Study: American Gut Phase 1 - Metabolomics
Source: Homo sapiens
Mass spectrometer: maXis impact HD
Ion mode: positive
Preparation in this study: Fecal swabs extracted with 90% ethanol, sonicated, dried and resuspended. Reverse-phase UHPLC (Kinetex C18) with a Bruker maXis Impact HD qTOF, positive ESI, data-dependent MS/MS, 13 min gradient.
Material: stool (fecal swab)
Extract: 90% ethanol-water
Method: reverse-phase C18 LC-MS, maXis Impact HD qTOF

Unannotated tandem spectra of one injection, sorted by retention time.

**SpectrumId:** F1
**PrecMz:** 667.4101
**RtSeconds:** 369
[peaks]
1. 667.4125 1000
2. 665.7661 578
3. 665.4208 751
4. 622.7003 273
5. 451.2247 497
6. 363.1841 410
7. 292.2289 311
8. 247.2064 273
9. 210.1227 801
10. 177.1141 329
11. 166.0877 665
12. 133.0846 633
13. 127.1453 298
14. 89.0582 261

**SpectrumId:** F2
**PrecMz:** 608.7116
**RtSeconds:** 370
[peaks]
1. 495.2526 260
2. 311.2020 255
3. 254.1448 255
4. 247.2067 466
5. 229.2009 378
6. 221.1372 255
7. 188.1095 227
8. 177.1129 786
9. 166.0918 438
10. 133.0857 1000
11. 121.0639 296
12. 102.0672 241
13. 89.0597 929
14. 87.0426 236

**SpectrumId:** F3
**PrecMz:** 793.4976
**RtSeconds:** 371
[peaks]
1. 791.5037 617
2. 790.9974 1000
3. 790.4445 96
4. 782.4857 163
5. 761.4764 90
6. 291.2308 146
7. 247.2063 111
8. 243.1514 114
9. 221.1401 86
10. 177.1118 177
11. 165.0891 74
12. 146.0943 136
13. 133.0849 307
14. 89.0594 344

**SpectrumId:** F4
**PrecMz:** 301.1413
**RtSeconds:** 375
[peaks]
1. 301.1371 1000
2. 284.2980 72
3. 260.8668 69
4. 254.2701 92
5. 253.2697 69
6. 227.1216 105
7. 221.0878 95
8. 189.0150 92
9. 182.1157 82
10. 179.1410 89
11. 135.0816 62
12. 115.0546 72
13. 109.0995 66
14. 81.0691 62

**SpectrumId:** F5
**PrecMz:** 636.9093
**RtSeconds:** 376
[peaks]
1. 636.9041 1000
2. 635.3444 157
3. 634.9324 134
4. 634.4453 183
5. 628.8909 258
6. 579.3182 140
7. 577.3398 173
8. 519.2878 240
9. 247.2010 173
10. 232.1291 159
11. 221.1390 276
12. 199.1276 179
13. 133.0847 398
14. 89.0583 380

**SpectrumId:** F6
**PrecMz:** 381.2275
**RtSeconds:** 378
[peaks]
1. 381.2225 1000
2. 379.2370 31
3. 359.1272 36
4. 321.2106 154
5. 301.2401 36
6. 241.0377 30
7. 235.0774 31
8. 211.1336 34
9. 178.9989 36
10. 171.1292 37
11. 133.0864 36
12. 133.0314 33
13. 123.1191 36
14. 109.1045 72

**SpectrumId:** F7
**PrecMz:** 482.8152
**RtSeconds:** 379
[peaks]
1. 480.2368 543
2. 465.3308 556
3. 451.2209 494
4. 335.2501 568
5. 227.1976 716
6. 221.1418 494
7. 210.1188 481
8. 186.1500 469
9. 165.0910 543
10. 155.1013 716
11. 127.1475 729
12. 121.0652 629
13. 89.0590 1000
14. 87.0404 457

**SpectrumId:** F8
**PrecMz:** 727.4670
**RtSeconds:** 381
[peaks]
1. 727.4597 1000
2. 725.3695 124
3. 724.9608 21
4. 724.5179 23
5. 667.3571 17
6. 665.3501 56
7. 641.3555 17
8. 606.3325 23
9. 605.3289 30
10. 545.3090 37
11. 485.2882 46
12. 188.1005 16
13. 173.1353 16
14. 156.0759 19

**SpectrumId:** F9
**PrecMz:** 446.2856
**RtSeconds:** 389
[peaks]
1. 446.2855 1000
2. 351.7018 73
3. 333.1946 54
4. 287.9709 74
5. 272.9947 73
6. 250.1806 54
7. 243.1620 60
8. 210.1154 108
9. 177.1088 103
10. 155.0970 95
11. 133.0832 114
12. 117.0907 54
13. 89.0611 87
14. 83.0845 51

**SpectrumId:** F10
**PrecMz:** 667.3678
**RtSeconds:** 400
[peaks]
1. 667.3687 1000
2. 665.4725 103
3. 665.4067 134
4. 664.4640 150
5. 664.3655 70
6. 663.4911 54
7. 641.2964 54
8. 609.3342 69
9. 608.3433 66
10. 607.3514 298
11. 605.3588 62
12. 547.3149 77
13. 367.2673 68
14. 206.1997 61

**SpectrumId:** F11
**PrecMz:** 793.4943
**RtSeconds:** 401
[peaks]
1. 793.4986 1000
2. 790.6049 128
3. 789.5114 71
4. 747.4678 170
5. 594.6849 102
6. 350.1833 85
7. 333.1897 71
8. 312.9870 83
9. 244.8816 78
10. 239.1631 66
11. 201.1667 80
12. 173.1358 76
13. 151.1170 76
14. 87.0330 95

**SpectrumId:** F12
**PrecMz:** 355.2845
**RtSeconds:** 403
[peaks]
1. 355.2874 1000
2. 339.0277 43
3. 335.0078 45
4. 332.3034 105
5. 331.3021 285
6. 315.3878 67
7. 313.2914 85
8. 293.1948 56
9. 280.8984 43
10. 232.9994 76
11. 201.1738 58
12. 99.0612 72
13. 95.0353 52
14. 87.0423 52

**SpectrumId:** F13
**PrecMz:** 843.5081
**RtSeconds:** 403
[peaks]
1. 843.5161 1000
2. 841.5699 127
3. 841.4374 115
4. 840.5660 225
5. 840.4594 352
6. 839.5723 259
7. 839.5153 197
8. 839.4325 468
9. 660.3604 101
10. 479.3183 141
11. 325.2801 115
12. 271.1574 104
13. 214.1237 104
14. 133.0991 155

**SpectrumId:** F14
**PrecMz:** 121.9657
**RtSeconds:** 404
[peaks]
1. 121.9655 1000
2. 113.9631 136
3. 99.9469 35
4. 88.9532 26

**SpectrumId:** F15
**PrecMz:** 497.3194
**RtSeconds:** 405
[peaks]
1. 497.3228 1000
2. 495.3698 86
3. 495.2933 885
4. 494.8345 126
5. 457.3336 70
6. 436.2842 69
7. 435.2607 179
8. 375.2502 158
9. 233.2282 72
10. 210.1096 66
11. 177.1104 158
12. 166.0919 139
13. 133.0828 106
14. 89.0584 120

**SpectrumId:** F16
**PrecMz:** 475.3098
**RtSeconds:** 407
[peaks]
1. 475.3072 1000
2. 473.3736 52
3. 465.3055 79
4. 464.8120 100
5. 464.3169 95
6. 377.2094 56
7. 333.1875 50
8. 251.0471 53
9. 221.1350 60
10. 188.0996 90
11. 177.1155 66
12. 166.0894 56
13. 133.0812 55
14. 89.0568 91

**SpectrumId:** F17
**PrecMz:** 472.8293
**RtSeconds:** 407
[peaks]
1. 422.1185 325
2. 375.1944 308
3. 374.2156 458
4. 373.2179 1000
5. 319.0212 300
6. 307.1078 633
7. 251.0507 417
8. 233.2308 400
9. 232.1266 908
10. 188.1094 400
11. 176.0222 333
12. 133.0903 817
13. 111.1154 350
14. 89.0594 392

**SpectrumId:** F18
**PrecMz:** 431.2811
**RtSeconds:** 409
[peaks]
1. 431.2841 1000
2. 429.2592 85
3. 428.2819 60
4. 414.6747 47
5. 409.1751 53
6. 239.1489 60
7. 221.1458 90
8. 177.0952 63
9. 172.9895 53
10. 155.0976 57
11. 153.8575 68
12. 133.0837 87
13. 119.0843 63
14. 90.0616 47

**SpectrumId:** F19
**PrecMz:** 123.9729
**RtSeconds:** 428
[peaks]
1. 100.9381 529
2. 99.9462 588
3. 97.0793 1000
4. 83.0850 529

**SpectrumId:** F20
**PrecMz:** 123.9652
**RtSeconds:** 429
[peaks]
1. 123.9640 1000
2. 113.9630 62
3. 108.9447 44

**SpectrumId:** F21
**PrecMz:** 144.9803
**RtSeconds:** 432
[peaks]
1. 144.9818 445
2. 131.9614 300
3. 123.9648 25
4. 121.9659 1000

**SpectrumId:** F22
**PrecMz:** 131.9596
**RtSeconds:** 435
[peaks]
1. 131.9606 319
2. 121.9654 1000
3. 113.9629 56
4. 86.0948 233

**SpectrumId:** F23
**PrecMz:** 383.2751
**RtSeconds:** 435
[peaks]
1. 383.2773 1000
2. 381.2702 55
3. 369.9702 54
4. 366.3280 46
5. 352.8946 44
6. 347.3030 57
7. 306.2879 42
8. 305.2903 73
9. 287.2852 50
10. 201.9813 42
11. 95.0819 46
12. 93.0689 85
13. 87.0432 62
14. 83.0855 41

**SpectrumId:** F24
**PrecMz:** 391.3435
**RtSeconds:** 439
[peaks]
1. 391.3444 1000
2. 389.2591 63
3. 372.2324 89
4. 285.9972 63
5. 285.2816 222
6. 260.1769 132
7. 222.9981 63
8. 197.2211 136
9. 196.1283 73
10. 195.1220 705
11. 151.0995 76
12. 141.1632 99
13. 133.0850 321
14. 89.0585 401

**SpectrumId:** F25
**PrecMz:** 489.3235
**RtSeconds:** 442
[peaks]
1. 489.3205 1000
2. 487.8022 69
3. 487.3528 67
4. 487.3212 92
5. 478.3457 89
6. 373.2157 89
7. 339.2509 65
8. 337.7591 67
9. 283.2609 92
10. 232.1280 100
11. 200.1219 75
12. 133.0856 110
13. 119.0863 77
14. 89.0617 81

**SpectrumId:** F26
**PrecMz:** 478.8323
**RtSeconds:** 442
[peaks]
1. 467.1697 131
2. 465.5477 216
3. 377.2119 113
4. 356.1305 126
5. 293.2130 153
6. 284.2721 198
7. 283.2662 1000
8. 239.2457 117
9. 177.1172 234
10. 166.0927 122
11. 144.0742 113
12. 98.9817 113
13. 89.0588 248
14. 86.1072 126

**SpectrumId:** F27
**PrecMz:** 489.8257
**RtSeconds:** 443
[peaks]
1. 489.8265 1000
2. 487.3663 300
3. 487.3277 239
4. 373.7247 198
5. 373.2139 130
6. 349.2176 142
7. 297.2440 125
8. 290.1726 121
9. 254.1428 117
10. 210.1166 134
11. 177.1115 275
12. 166.0896 170
13. 155.0983 146
14. 83.0898 146

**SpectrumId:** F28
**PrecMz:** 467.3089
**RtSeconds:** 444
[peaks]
1. 467.3134 1000
2. 458.8335 36
3. 456.8249 52
4. 456.3219 54
5. 351.1973 80
6. 337.7637 41
7. 239.1489 69
8. 166.0878 62
9. 166.0686 42
10. 161.0813 45
11. 155.0968 39
12. 133.0826 64
13. 117.0892 36
14. 89.0566 68

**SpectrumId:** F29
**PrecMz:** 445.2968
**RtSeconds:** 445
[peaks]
1. 445.2981 1000
2. 434.8176 60
3. 415.2610 53
4. 375.2244 53
5. 245.0456 52
6. 241.0288 62
7. 232.1276 60
8. 177.1103 132
9. 155.0997 55
10. 149.1012 48
11. 133.0846 247
12. 102.0674 75
13. 90.0612 55
14. 89.0584 105

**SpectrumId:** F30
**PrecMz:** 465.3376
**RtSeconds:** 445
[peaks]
1. 381.0402 897
2. 335.1541 718
3. 298.9916 872
4. 267.1453 718
5. 254.1439 718
6. 239.1510 1000
7. 232.1306 615
8. 210.1033 769
9. 170.1869 718
10. 167.9925 615
11. 133.0869 1000
12. 118.0859 641
13. 95.0878 641
14. 86.1041 744

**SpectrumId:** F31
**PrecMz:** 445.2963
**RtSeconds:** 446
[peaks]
1. 445.2980 1000
2. 443.3292 222
3. 443.2809 75
4. 415.2581 53
5. 405.1715 51
6. 365.0036 48
7. 359.2145 59
8. 329.1924 94
9. 227.1502 70
10. 196.1225 75
11. 179.1050 86
12. 177.1163 57
13. 122.0620 62
14. 87.0411 62

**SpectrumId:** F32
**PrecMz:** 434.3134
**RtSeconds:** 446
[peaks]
1. 410.3248 89
2. 252.0923 76
3. 236.2021 70
4. 219.1224 83
5. 193.0689 70
6. 178.9949 92
7. 178.0803 107
8. 135.0749 89
9. 133.0858 101
10. 116.9979 101
11. 116.9630 76
12. 105.8873 76
13. 98.9843 1000
14. 89.0585 168

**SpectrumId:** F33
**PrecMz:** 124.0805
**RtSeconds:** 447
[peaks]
1. 98.9386 1000
2. 78.0335 782

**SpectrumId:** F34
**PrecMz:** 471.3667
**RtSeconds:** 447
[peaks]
1. 471.3604 1000
2. 469.2445 108
3. 468.4375 206
4. 468.3293 113
5. 431.2213 132
6. 312.0519 162
7. 262.9854 103
8. 212.9445 142
9. 142.9549 128
10. 137.1294 152
11. 123.0890 137
12. 117.0898 118
13. 115.0739 113
14. 107.0842 113

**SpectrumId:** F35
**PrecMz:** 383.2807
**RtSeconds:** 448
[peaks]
1. 383.2768 1000
2. 381.3317 116
3. 362.6880 84
4. 275.0930 58
5. 273.0590 98
6. 250.0504 66
7. 184.8858 75
8. 181.0769 49
9. 131.0887 69
10. 115.0728 61
11. 96.0925 55
12. 87.0413 52

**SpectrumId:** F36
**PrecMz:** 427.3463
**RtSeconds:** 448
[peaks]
1. 425.2904 1000
2. 424.4527 387
3. 409.3015 333
4. 387.8062 333
5. 369.9272 320
6. 365.2243 347
7. 343.0323 520
8. 326.9209 307
9. 314.3524 427
10. 255.1650 427
11. 240.2347 360
12. 165.0971 600
13. 135.0771 293
14. 103.0411 373

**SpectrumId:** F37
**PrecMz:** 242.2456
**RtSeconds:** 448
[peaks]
1. 242.2473 1000
2. 189.1709 142
3. 185.1150 181
4. 165.2106 116
5. 86.1039 78
6. 85.1009 323
7. 84.0832 155

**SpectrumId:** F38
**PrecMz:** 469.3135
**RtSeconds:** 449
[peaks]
1. 469.3162 1000
2. 467.4247 40
3. 467.3124 121
4. 467.1049 36
5. 466.5241 30
6. 466.3576 39
7. 464.5100 33
8. 421.3551 37
9. 321.2519 33
10. 309.2890 32
11. 254.2358 39
12. 190.8916 33
13. 137.0130 39
14. 89.0614 40

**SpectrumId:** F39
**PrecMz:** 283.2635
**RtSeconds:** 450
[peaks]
1. 283.2659 1000
2. 266.2494 66
3. 265.2482 138
4. 259.9073 116
5. 259.1501 80
6. 242.2842 119
7. 241.1973 66
8. 240.2747 75
9. 203.8904 69
10. 143.0854 83
11. 142.1168 64
12. 128.9435 127
13. 115.0734 130
14. 95.0122 75

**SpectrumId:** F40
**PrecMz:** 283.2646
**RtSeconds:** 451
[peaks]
1. 283.2650 1000
2. 281.2929 116
3. 259.8891 39
4. 246.2305 63
5. 242.2563 39
6. 225.1107 77
7. 214.1988 58
8. 210.9033 60
9. 153.1629 94
10. 137.1298 60
11. 111.1174 80
12. 95.0881 58
13. 93.0708 111

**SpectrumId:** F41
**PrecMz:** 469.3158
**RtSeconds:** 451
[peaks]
1. 469.3123 1000
2. 467.3400 21
3. 467.3105 26
4. 466.5490 56
5. 449.3792 27
6. 426.2922 32
7. 370.4480 34
8. 269.0059 21
9. 208.9916 26
10. 191.1807 21
11. 189.1103 22
12. 187.0562 25
13. 133.0833 26
14. 94.0695 22

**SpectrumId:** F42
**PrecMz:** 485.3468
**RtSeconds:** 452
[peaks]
1. 485.3437 1000
2. 437.8477 47
3. 430.1193 33
4. 363.8134 59
5. 344.0254 41
6. 289.1360 49
7. 247.1699 55
8. 205.1602 57
9. 177.1109 53
10. 117.0881 64

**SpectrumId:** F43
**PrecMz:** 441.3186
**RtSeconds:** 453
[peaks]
1. 441.3156 1000
2. 439.5045 103
3. 423.2006 77
4. 404.3060 77
5. 397.3227 74
6. 316.2766 65
7. 251.1784 65
8. 249.1864 61
9. 232.1773 113
10. 213.0139 90
11. 201.0934 90
12. 196.9049 55
13. 157.1221 81
14. 120.0881 97

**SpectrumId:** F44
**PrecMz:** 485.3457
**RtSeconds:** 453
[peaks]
1. 485.3391 1000
2. 482.3782 58
3. 461.2464 61
4. 460.0082 61
5. 427.3462 116
6. 426.3814 61
7. 375.1747 55
8. 291.2155 51
9. 284.2978 100
10. 277.0318 58
11. 227.1345 93
12. 175.0435 61
13. 159.0884 116
14. 115.0777 74

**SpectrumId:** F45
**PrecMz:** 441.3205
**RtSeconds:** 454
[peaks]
1. 441.3195 1000
2. 439.5170 53
3. 439.2951 43
4. 438.5028 43
5. 423.3516 53
6. 421.8372 33
7. 378.2627 36
8. 337.3178 38
9. 287.8143 33
10. 212.0688 53
11. 195.1340 58
12. 164.9623 58
13. 157.1214 46
14. 150.9999 43

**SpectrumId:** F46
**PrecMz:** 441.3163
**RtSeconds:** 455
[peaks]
1. 441.3228 1000
2. 438.5106 57
3. 424.9508 68
4. 423.3520 95
5. 423.2528 78
6. 421.2040 105
7. 412.0969 59
8. 380.1669 81
9. 319.1108 76
10. 297.2857 86
11. 283.0333 76
12. 230.9795 89
13. 169.0011 122
14. 107.0882 76

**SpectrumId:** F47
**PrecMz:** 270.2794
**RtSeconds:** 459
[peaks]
1. 270.2812 1000
2. 251.1994 24
3. 247.8609 14
4. 226.2119 22
5. 223.0934 23
6. 211.1597 17
7. 196.0704 17
8. 180.1405 25
9. 132.0429 24
10. 109.1032 13
11. 86.1043 20
12. 85.1043 20

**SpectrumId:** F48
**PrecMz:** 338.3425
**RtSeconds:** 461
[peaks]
1. 338.3436 1000
2. 322.3218 96
3. 321.3225 69
4. 308.9033 56
5. 284.8323 54
6. 198.1913 50
7. 193.1547 69
8. 181.1600 75
9. 167.1412 52
10. 139.1548 69
11. 125.1019 58
12. 124.1182 92
13. 97.0988 54
14. 83.0842 79

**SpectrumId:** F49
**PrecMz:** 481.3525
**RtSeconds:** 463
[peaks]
1. 481.3494 1000
2. 479.7943 43
3. 435.1376 33
4. 434.7687 53
5. 367.6667 36
6. 359.2165 34
7. 313.1242 41
8. 283.1820 82
9. 283.1612 60

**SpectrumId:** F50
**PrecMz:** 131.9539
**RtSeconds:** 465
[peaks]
1. 121.9653 1000
2. 98.0065 65
3. 97.0126 88
4. 86.0948 123

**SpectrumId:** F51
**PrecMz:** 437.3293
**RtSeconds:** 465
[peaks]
1. 437.3334 182
2. 351.1342 83
3. 336.2086 71
4. 324.1609 59
5. 267.1689 74
6. 266.3027 102
7. 265.0776 80
8. 242.2804 77
9. 207.0896 65
10. 198.9697 80
11. 157.1239 86
12. 127.1492 52
13. 98.9832 1000
14. 89.0590 59

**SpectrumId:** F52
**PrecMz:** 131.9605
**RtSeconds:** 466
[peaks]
1. 131.9613 203
2. 121.9660 1000
3. 114.0645 64
4. 103.9543 51
5. 98.9495 45
6. 86.0978 113
7. 86.0435 60

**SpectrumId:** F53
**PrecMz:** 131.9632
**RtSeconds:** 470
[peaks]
1. 127.9715 100
2. 122.9655 42
3. 121.9660 1000
4. 86.0981 145

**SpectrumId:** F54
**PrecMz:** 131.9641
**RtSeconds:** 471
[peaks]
1. 131.9651 205
2. 121.9658 1000
3. 86.0975 213

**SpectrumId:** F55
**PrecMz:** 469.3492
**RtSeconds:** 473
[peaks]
1. 469.3491 1000
2. 466.5315 157
3. 465.1976 67
4. 454.3470 91
5. 428.9518 109
6. 379.3090 69
7. 366.1507 85
8. 350.7941 80
9. 335.1833 80
10. 332.9071 117
11. 293.1541 67
12. 240.2335 69
13. 161.9183 67
14. 137.1293 75

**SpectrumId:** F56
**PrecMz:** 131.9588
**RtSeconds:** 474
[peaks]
1. 131.9617 195
2. 121.9652 1000
3. 118.9364 41
4. 87.1032 68
5. 86.0937 84
6. 86.0622 38
7. 85.0373 77

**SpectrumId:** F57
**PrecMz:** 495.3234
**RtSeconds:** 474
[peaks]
1. 495.3254 1000
2. 493.3701 41
3. 493.1841 48
4. 313.2977 53
5. 312.2895 88
6. 311.2938 384
7. 221.1380 40
8. 177.1148 136
9. 133.0845 79
10. 117.0934 55
11. 105.8638 40
12. 98.9853 34
13. 89.0582 50
14. 87.0427 36

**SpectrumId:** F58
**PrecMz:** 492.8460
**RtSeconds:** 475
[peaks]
1. 434.8139 128
2. 389.7992 92
3. 312.2952 264
4. 312.2677 81
5. 311.2940 1000
6. 285.8117 92
7. 268.7794 103
8. 222.1421 103
9. 221.0329 88
10. 216.9688 81
11. 177.1125 267
12. 175.0947 110
13. 133.0831 253
14. 89.0583 212

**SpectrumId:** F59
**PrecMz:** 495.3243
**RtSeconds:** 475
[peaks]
1. 495.3208 1000
2. 457.3460 25
3. 393.9103 31
4. 311.2908 151
5. 285.8082 24
6. 247.0638 27
7. 218.1116 31
8. 186.1250 24
9. 177.1084 69
10. 161.1366 31
11. 146.0936 42
12. 133.0850 43
13. 98.9834 44
14. 89.0599 39

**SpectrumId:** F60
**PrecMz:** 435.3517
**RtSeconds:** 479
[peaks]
1. 293.0578 77
2. 288.9758 72
3. 284.0685 106
4. 283.2577 56
5. 238.0469 74
6. 205.9895 58
7. 198.0083 64
8. 196.0153 74
9. 180.9828 119
10. 177.1289 66
11. 169.1932 56
12. 120.9617 69
13. 116.9941 80
14. 98.9835 1000

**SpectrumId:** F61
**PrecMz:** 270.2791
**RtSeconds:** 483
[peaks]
1. 270.2812 1000
2. 252.2752 36
3. 227.2508 35
4. 214.2133 26
5. 155.1395 45
6. 147.1156 43
7. 142.9457 35
8. 99.1175 43
9. 98.1033 48
10. 84.0795 41

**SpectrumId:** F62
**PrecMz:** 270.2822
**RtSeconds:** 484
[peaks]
1. 270.2790 1000
2. 268.1933 99
3. 159.0779 51
4. 136.0612 56
5. 83.0861 85

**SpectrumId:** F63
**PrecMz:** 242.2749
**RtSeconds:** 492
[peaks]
1. 239.0942 127
2. 224.1372 296
3. 205.1938 204
4. 202.0823 232
5. 195.1332 148
6. 85.1005 1000

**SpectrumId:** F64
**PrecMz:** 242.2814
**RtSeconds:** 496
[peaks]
1. 242.2840 1000
2. 240.1135 19
3. 136.1124 19
4. 100.1192 24
5. 85.1022 35
6. 79.0560 28

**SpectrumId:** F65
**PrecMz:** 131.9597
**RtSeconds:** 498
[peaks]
1. 131.9620 162
2. 121.9659 1000
3. 114.0503 24
4. 86.0965 103

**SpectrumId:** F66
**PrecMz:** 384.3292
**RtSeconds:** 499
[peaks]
1. 384.3297 1000
2. 382.3956 29
3. 382.3376 31
4. 382.2329 34
5. 339.3438 52
6. 338.3467 147
7. 303.2735 27
8. 261.1614 27
9. 235.9633 39
10. 204.1318 38
11. 181.1256 37
12. 145.0555 37
13. 97.0658 33
14. 88.0478 31

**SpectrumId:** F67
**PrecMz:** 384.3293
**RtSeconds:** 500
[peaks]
1. 384.3300 1000
2. 382.1221 20
3. 381.3251 25
4. 380.3655 21
5. 344.1308 26
6. 341.8312 37
7. 338.3418 42
8. 301.8623 21
9. 274.2348 24
10. 257.1717 35
11. 173.0426 21
12. 87.0454 35

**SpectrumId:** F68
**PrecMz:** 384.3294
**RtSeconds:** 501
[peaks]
1. 384.3269 1000
2. 359.7261 37
3. 339.3315 52
4. 338.3380 125
5. 297.2390 61
6. 291.2353 42
7. 261.1387 34
8. 171.1321 36
9. 167.0492 38
10. 153.0898 36
11. 135.0816 36
12. 128.1049 44
13. 123.0836 41
14. 97.0995 34

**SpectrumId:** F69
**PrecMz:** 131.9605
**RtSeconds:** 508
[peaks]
1. 131.9605 267
2. 122.9695 21
3. 122.9559 27
4. 121.9652 1000
5. 113.9647 32
6. 86.0962 161
7. 80.9392 30

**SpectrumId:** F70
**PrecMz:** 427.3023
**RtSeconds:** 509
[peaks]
1. 427.3057 1000
2. 425.3447 99
3. 425.2898 54
4. 385.1774 54
5. 381.2921 68
6. 354.3244 82
7. 336.3288 59
8. 330.8152 62
9. 284.8164 88
10. 263.0828 59
11. 262.9247 59
12. 162.9946 130
13. 157.8713 85
14. 135.1187 56

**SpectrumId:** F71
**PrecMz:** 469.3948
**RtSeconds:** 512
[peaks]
1. 469.3884 1000
2. 467.5342 170
3. 467.4629 84
4. 467.2373 138
5. 466.5380 344
6. 407.1922 84
7. 387.8973 116
8. 376.1031 80
9. 226.0689 87
10. 217.1991 87
11. 187.1459 84
12. 181.9525 96
13. 150.1386 77
14. 133.0938 116

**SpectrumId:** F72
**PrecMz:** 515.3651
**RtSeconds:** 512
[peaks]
1. 513.4153 1000
2. 512.4960 209
3. 482.3662 56
4. 331.2538 86
5. 293.2294 60
6. 291.8280 60
7. 291.2145 84
8. 283.2566 107
9. 267.1776 79
10. 175.1328 56
11. 169.1932 67
12. 117.0939 65
13. 84.0421 63
14. 80.0556 88

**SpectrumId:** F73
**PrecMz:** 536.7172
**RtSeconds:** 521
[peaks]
1. 349.2578 92
2. 299.3013 132
3. 283.2786 123
4. 282.2818 1000
5. 281.2951 233
6. 233.1730 193
7. 215.1423 95
8. 186.1271 137
9. 175.1342 286
10. 166.1146 92
11. 146.1148 101
12. 117.0906 314
13. 87.0469 84
14. 81.0308 90

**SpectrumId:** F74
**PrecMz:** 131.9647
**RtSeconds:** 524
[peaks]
1. 121.9660 1000
2. 108.9492 21
3. 91.0556 25
4. 86.0959 132

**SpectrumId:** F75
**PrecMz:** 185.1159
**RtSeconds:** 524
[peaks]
1. 185.1163 1000
2. 179.9860 76
3. 178.9799 65
4. 166.0851 100
5. 143.1623 69
6. 85.0745 134

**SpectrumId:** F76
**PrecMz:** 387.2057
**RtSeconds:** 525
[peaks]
1. 387.2001 1000
2. 385.3459 56
3. 385.2935 185
4. 385.2563 358
5. 366.9854 56
6. 341.1956 142
7. 339.3500 56
8. 336.9669 92
9. 326.2440 61
10. 179.0791 54
11. 153.0602 72
12. 137.0907 52
13. 133.1023 63
14. 103.0278 52

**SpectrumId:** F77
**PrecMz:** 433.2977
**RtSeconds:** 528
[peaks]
1. 433.3019 646
2. 281.1016 135
3. 267.0876 88
4. 228.9992 170
5. 214.9866 79
6. 213.0062 253
7. 210.9896 82
8. 198.9934 137
9. 197.0097 126
10. 194.9955 303
11. 180.9793 142
12. 179.0023 267
13. 164.9826 107
14. 98.9833 1000

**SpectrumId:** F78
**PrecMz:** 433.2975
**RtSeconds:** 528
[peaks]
1. 433.2964 421
2. 426.4080 56
3. 268.0912 75
4. 229.0057 75
5. 213.0077 275
6. 210.9872 144
7. 198.9906 104
8. 197.0138 135
9. 196.9744 75
10. 195.9935 118
11. 194.9968 265
12. 179.0010 165
13. 164.9870 165
14. 98.9828 1000

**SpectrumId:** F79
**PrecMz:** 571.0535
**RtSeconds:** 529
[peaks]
1. 571.0586 1000
2. 569.4082 82
3. 568.3645 59
4. 429.3049 69
5. 297.1755 61
6. 281.9557 61
7. 242.2808 86
8. 228.2071 67
9. 213.1713 95
10. 200.1171 72
11. 197.9947 76
12. 159.1210 61
13. 87.0420 61
14. 81.0309 122

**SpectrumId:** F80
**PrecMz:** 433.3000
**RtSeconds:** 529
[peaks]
1. 433.2981 904
2. 229.0009 61
3. 214.0067 56
4. 213.0060 83
5. 210.9913 92
6. 198.9908 103
7. 197.0106 71
8. 196.9725 87
9. 195.9925 56
10. 194.9965 99
11. 180.9820 101
12. 179.0026 123
13. 164.9870 58
14. 98.9835 1000

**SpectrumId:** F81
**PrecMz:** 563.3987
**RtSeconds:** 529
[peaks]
1. 561.3297 1000
2. 560.3845 432
3. 371.2309 156
4. 345.6591 129
5. 331.2291 129
6. 310.3138 583
7. 299.3045 120
8. 282.2781 192
9. 273.1895 132
10. 247.8344 264
11. 215.1570 141
12. 117.0906 297
13. 99.0829 147
14. 81.0282 138

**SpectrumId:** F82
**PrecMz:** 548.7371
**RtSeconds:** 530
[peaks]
1. 546.4771 149
2. 539.7610 136
3. 351.2841 122
4. 300.2298 139
5. 291.2208 156
6. 233.1729 414
7. 224.1771 122
8. 204.1617 180
9. 175.1314 491
10. 169.1065 139
11. 146.1098 125
12. 117.0912 1000
13. 115.0748 176
14. 108.0844 146

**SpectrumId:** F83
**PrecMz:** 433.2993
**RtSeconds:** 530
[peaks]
1. 433.2989 398
2. 267.1685 47
3. 263.7256 39
4. 214.9852 85
5. 213.0025 120
6. 210.9908 77
7. 198.0133 45
8. 197.0113 125
9. 194.9953 134
10. 180.9823 38
11. 179.0004 178
12. 164.9854 90
13. 132.1683 40
14. 98.9837 1000

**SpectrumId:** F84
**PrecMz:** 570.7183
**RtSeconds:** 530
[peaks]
1. 570.7177 1000
2. 568.5369 155
3. 386.2119 119
4. 287.9728 115
5. 281.1217 115
6. 242.2879 123
7. 233.1778 159
8. 221.1142 144
9. 186.1279 170
10. 175.1301 292
11. 133.0851 162
12. 115.0766 123
13. 84.0434 144
14. 80.9492 137

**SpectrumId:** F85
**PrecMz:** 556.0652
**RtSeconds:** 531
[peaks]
1. 553.8484 150
2. 553.3472 192
3. 553.2629 168
4. 513.3427 103
5. 389.2556 103
6. 349.2570 155
7. 313.1972 95
8. 280.2632 124
9. 237.1461 108
10. 215.1437 250
11. 186.1272 126
12. 175.1335 450
13. 137.1088 174
14. 117.0905 1000

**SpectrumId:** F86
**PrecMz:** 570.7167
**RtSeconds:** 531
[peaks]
1. 570.7206 1000
2. 568.5571 88
3. 568.4510 80
4. 421.2529 74
5. 302.2183 64
6. 293.1748 72
7. 267.8495 92
8. 267.1752 70
9. 203.1210 88
10. 186.1272 64
11. 175.1338 94
12. 174.0324 64
13. 136.0760 68
14. 87.0425 125

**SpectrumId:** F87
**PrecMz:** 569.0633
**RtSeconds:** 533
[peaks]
1. 567.4020 222
2. 566.5674 426
3. 565.7261 222
4. 496.3214 346
5. 485.1891 222
6. 327.3326 210
7. 311.3087 519
8. 310.3095 1000
9. 309.3210 210
10. 282.2806 475
11. 205.1676 271
12. 186.1241 395
13. 134.0892 210
14. 99.0784 333

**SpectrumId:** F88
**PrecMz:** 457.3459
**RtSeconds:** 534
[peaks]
1. 457.3401 1000
2. 411.2685 128
3. 356.2046 63
4. 321.7856 68
5. 289.1476 57
6. 245.1050 65
7. 209.1063 60
8. 188.9060 79
9. 186.9028 63
10. 133.0878 93
11. 125.0958 76
12. 119.0876 87
13. 109.1014 93
14. 81.0315 71

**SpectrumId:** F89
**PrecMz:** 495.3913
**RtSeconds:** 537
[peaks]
1. 493.5500 197
2. 493.2769 53
3. 493.2223 91
4. 457.3373 127
5. 437.2380 55
6. 435.3639 262
7. 399.9090 87
8. 289.1539 55
9. 255.1287 55
10. 227.1283 51
11. 157.1236 55
12. 98.9834 1000
13. 87.0465 70
14. 85.1020 125

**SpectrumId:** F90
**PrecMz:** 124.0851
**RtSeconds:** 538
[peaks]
1. 124.0861 1000
2. 122.0964 15
3. 121.9639 17
4. 120.9346 12
5. 92.9335 14
6. 84.0548 11
7. 83.0587 20
8. 82.9373 13

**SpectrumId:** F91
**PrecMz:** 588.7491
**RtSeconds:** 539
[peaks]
1. 586.4039 411
2. 586.0594 1000
3. 583.7098 347
4. 545.3665 379
5. 389.7696 442
6. 310.3191 421
7. 309.3256 790
8. 273.1950 347
9. 255.1567 505
10. 186.1264 421
11. 185.1142 347
12. 140.0795 368
13. 117.0919 663
14. 115.0742 516
